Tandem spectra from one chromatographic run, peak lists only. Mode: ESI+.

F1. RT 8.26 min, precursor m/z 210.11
192.1026:999 210.1131:176 152.0476:136 145.0655:87 133.0653:85 193.1063:75 162.0917:58 174.0919:54 175.0760:34 147.0810:32

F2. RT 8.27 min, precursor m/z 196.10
154.9779:999 172.9886:760 149.9724:456 131.9619:343 107.0499:324 196.0975:318 60.0455:276 178.0870:104 161.0603:49 149.0604:46 89.0606:40 155.9817:35 113.9512:31

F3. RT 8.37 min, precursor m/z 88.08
88.0766:999 70.0662:249 72.0818:177 72.0454:73 71.0695:7

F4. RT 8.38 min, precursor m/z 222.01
158.0132:999 116.9866:666 98.9762:561 134.9971:506 140.0024:501 180.9794:230 198.9898:174 176.0236:112 149.0238:86 153.0078:69 177.0551:50

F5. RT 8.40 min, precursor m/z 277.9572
104.9931:999 149.0239:279 157.0501:119 57.0709:30

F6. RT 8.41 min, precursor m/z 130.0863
84.0817:999 130.0869:606 70.0661:73 87.0674:58 88.0766:41 85.0850:40

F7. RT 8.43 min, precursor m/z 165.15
142.0355:999 88.1068:487 148.1275:470 119.0196:312 160.0461:210 143.0367:138 137.0300:95 124.0249:69 101.0091:46 120.0203:35 161.0476:34

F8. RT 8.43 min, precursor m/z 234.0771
234.0776:999 144.9935:781 217.1080:269 112.0741:163 173.0812:72 179.1075:26 88.0225:24

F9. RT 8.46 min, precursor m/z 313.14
91.0551:999 149.0239:544 289.9514:297 307.9620:101 272.9713:49 271.9409:45 92.0587:42 205.0866:40

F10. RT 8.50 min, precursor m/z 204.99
188.0712:999 163.9690:213 146.0605:189 149.0239:126 181.9795:107 159.0922:48 142.0354:48 189.0744:34 144.0816:30

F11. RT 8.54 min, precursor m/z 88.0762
88.0766:999 70.0662:241 72.0818:112 72.0454:74

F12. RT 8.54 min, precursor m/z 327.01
98.9850:999 174.9929:520 251.0010:191 304.9268:38

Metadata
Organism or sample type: Avena barbata
Mass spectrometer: Q Exactive
Study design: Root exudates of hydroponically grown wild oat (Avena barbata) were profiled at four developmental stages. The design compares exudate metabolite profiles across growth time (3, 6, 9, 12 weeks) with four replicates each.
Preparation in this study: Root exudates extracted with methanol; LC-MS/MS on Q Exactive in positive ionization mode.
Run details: material: root exudate; setting: hydroponic culture; method: positive mode, MS/MS, Q Exactive; extract: methanol; time: 12 weeks
Project: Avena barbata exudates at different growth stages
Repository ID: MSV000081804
